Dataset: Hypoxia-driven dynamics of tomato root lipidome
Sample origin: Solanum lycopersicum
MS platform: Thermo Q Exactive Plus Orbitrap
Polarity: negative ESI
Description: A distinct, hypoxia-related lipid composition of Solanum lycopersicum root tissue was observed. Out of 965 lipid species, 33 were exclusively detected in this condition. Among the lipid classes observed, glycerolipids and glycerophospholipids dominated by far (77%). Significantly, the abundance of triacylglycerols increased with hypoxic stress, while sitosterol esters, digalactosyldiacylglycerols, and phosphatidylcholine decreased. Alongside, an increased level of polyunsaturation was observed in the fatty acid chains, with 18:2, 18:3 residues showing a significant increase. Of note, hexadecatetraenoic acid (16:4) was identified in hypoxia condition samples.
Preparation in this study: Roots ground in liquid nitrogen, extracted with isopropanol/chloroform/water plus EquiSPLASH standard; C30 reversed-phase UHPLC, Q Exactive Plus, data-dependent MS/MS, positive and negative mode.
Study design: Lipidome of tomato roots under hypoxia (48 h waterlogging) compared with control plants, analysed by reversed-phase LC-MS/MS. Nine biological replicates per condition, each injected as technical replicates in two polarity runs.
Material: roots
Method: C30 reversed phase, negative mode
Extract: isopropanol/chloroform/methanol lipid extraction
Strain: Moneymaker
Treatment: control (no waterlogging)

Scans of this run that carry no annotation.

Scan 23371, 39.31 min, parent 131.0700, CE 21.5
113.925 100
99.924 30
87.044 24
131.070 19
85.065 11
98.938 5
58.998 4

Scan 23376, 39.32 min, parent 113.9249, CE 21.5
113.925 100
97.930 12
68.994 9
69.998 8
96.863 1

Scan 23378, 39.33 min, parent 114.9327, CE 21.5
114.933 100
99.924 67
97.930 8
68.994 4
71.049 2

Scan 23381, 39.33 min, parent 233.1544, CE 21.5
233.154 100
188.942 3
159.066 2
83.049 1
97.065 1
117.927 1
92.931 1
155.010 1
141.163 1
73.915 1

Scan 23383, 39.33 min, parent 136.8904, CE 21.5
136.891 100
93.033 10
70.905 5
71.040 1

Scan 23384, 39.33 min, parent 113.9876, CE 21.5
97.930 100
68.994 67
69.998 49
113.988 13
57.078 4
89.061 4

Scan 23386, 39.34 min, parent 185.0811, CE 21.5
156.894 100
141.091 98
140.899 68
185.081 55
125.096 29
99.924 11
141.055 11
123.080 9

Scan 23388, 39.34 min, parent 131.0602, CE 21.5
113.925 100
131.060 67
99.924 25
87.044 23
85.064 8
98.937 5

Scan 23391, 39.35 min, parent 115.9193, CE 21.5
115.919 100
99.924 11

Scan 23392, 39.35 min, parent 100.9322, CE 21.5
100.932 100
99.924 22
100.925 20
100.899 1

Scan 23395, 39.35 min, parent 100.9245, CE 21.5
100.925 100
71.009 4

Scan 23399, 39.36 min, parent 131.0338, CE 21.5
113.925 100
99.924 27
87.044 19
131.034 10
98.938 8
85.064 5

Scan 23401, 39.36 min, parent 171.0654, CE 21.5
127.075 100
171.065 34
109.065 11
59.012 9
109.145 9
111.080 8
99.080 7

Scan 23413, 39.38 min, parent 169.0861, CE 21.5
125.096 100
169.086 38
125.060 10
94.866 4
88.863 4
96.886 4
59.911 4
71.049 4

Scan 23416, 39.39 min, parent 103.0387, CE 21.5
57.033 100
103.039 96
100.924 85
99.924 36
70.978 18
100.931 17
59.937 17
88.949 15
68.919 13

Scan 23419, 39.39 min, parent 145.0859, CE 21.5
115.919 100
100.932 38
116.919 11
99.924 5
101.932 4
116.927 3
101.059 2

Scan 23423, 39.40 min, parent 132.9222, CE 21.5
115.919 100
132.922 20
100.932 11
70.003 5
116.919 4

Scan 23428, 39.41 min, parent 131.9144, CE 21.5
115.919 100
100.932 6
99.924 6

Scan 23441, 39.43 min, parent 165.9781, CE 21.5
165.978 100
134.006 1

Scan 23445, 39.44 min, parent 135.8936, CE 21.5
135.893 100
99.924 7
93.033 5
93.020 2

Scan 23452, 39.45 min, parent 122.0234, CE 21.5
122.023 100
94.028 42
70.777 31
98.167 5
64.121 5
96.679 5
84.948 5
81.150 5

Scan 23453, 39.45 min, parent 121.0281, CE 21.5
121.028 100
71.187 12
94.028 8
71.191 8
71.182 5
71.194 4
69.767 4
58.211 3
75.543 3
64.135 3
64.257 3

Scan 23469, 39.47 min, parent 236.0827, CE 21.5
178.040 100
176.024 75
103.919 35
174.009 25
236.083 24
91.930 20
199.850 16
135.993 11

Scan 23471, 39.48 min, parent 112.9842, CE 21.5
68.994 100
112.984 10

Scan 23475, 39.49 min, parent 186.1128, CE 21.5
186.113 100
125.096 63
158.892 12
142.897 6
169.086 2
99.924 2
97.064 2
62.073 2
122.072 2
102.114 2
59.084 2

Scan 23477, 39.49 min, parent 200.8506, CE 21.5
99.924 100
156.893 12

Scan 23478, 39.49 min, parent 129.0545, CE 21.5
99.924 100
85.028 74
129.054 30
84.937 27
76.082 18
111.973 17

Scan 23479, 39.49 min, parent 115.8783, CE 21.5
99.924 100
70.920 6
115.881 5

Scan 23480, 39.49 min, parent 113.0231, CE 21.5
68.994 100

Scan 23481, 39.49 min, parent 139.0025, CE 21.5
139.002 100
111.007 82
104.939 19
62.028 19

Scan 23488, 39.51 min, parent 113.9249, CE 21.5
113.925 100
97.930 12
68.994 10
69.998 9
70.028 1
91.090 1
70.047 1
86.071 1

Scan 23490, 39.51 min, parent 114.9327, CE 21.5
114.933 100
99.924 74
97.930 9
68.994 4

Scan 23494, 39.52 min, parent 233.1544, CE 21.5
233.154 100
188.941 3
83.049 2
159.065 1
173.161 1
152.172 1
150.833 1
50.993 1

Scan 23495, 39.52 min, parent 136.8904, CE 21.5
136.890 100
93.033 9
70.905 3
93.044 1

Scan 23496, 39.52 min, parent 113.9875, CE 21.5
97.930 100
68.994 76
69.998 59
113.988 9

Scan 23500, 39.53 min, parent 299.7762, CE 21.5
299.776 100
75.007 11
199.852 9
166.954 6

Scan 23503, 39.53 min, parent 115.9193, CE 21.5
115.919 100
99.924 12
71.182 2

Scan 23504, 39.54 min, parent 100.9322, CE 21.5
100.932 100
99.924 25
100.925 19
100.899 1

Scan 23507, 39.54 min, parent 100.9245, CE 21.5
100.925 100
71.012 5

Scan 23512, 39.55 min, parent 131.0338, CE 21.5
113.925 100
99.924 32
87.044 23
85.064 11
131.034 10
98.937 5

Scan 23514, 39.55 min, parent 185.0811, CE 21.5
141.091 100
156.894 82
185.081 76
140.899 52
125.096 36
123.080 21
99.924 20
113.096 9
139.888 6

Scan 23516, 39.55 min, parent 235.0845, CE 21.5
199.850 100
145.015 57
134.893 54
146.958 52
90.932 40
102.932 26
128.984 21
65.928 20
233.293 20
53.005 18

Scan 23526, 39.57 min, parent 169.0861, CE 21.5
125.096 100
169.086 50
125.060 12
71.049 9
97.064 8
134.894 7
123.080 6
78.873 5
108.947 5

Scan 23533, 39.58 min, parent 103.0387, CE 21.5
57.033 100
100.924 78
103.039 52
99.924 45
60.986 15
52.047 14

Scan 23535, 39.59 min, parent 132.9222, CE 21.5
115.919 100
132.922 20
100.932 9
116.920 5
70.002 5

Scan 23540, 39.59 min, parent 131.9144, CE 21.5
115.919 100
99.924 6
100.932 6

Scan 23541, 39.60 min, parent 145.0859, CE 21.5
115.919 100
100.932 84
116.919 10
101.932 9
99.924 6
116.927 4
101.059 4
83.049 3

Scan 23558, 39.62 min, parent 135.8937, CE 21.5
135.894 100
71.012 10
99.925 7
93.033 2

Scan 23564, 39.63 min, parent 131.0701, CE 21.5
113.925 100
99.924 34
87.044 26
70.885 18
131.070 16
98.938 9
85.064 7
113.023 5

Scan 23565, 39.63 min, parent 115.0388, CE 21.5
99.924 100
97.930 10
68.994 3

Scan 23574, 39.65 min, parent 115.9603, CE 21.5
99.924 100
70.978 9
115.960 5

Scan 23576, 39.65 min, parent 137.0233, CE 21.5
93.033 100
137.023 80
128.067 13

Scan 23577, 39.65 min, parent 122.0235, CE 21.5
122.023 100
94.028 40
109.003 5
104.077 5
98.962 5

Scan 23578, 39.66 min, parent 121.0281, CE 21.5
121.028 100
70.168 22
70.164 8
94.028 6
82.739 4
69.364 3
58.420 3
114.333 3
84.644 3

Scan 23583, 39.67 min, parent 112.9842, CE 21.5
68.994 100
112.984 10

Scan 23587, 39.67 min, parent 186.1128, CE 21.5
186.113 100
125.096 51
158.892 14
142.897 5
60.971 2
97.064 2

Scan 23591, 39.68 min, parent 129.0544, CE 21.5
99.924 100
85.028 53
129.055 29
101.023 23
84.937 15

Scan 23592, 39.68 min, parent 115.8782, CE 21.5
99.924 100
70.923 9
115.881 5

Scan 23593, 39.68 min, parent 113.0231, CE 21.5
68.994 100

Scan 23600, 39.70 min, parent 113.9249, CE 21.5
113.925 100
97.930 11
68.994 10
69.998 8
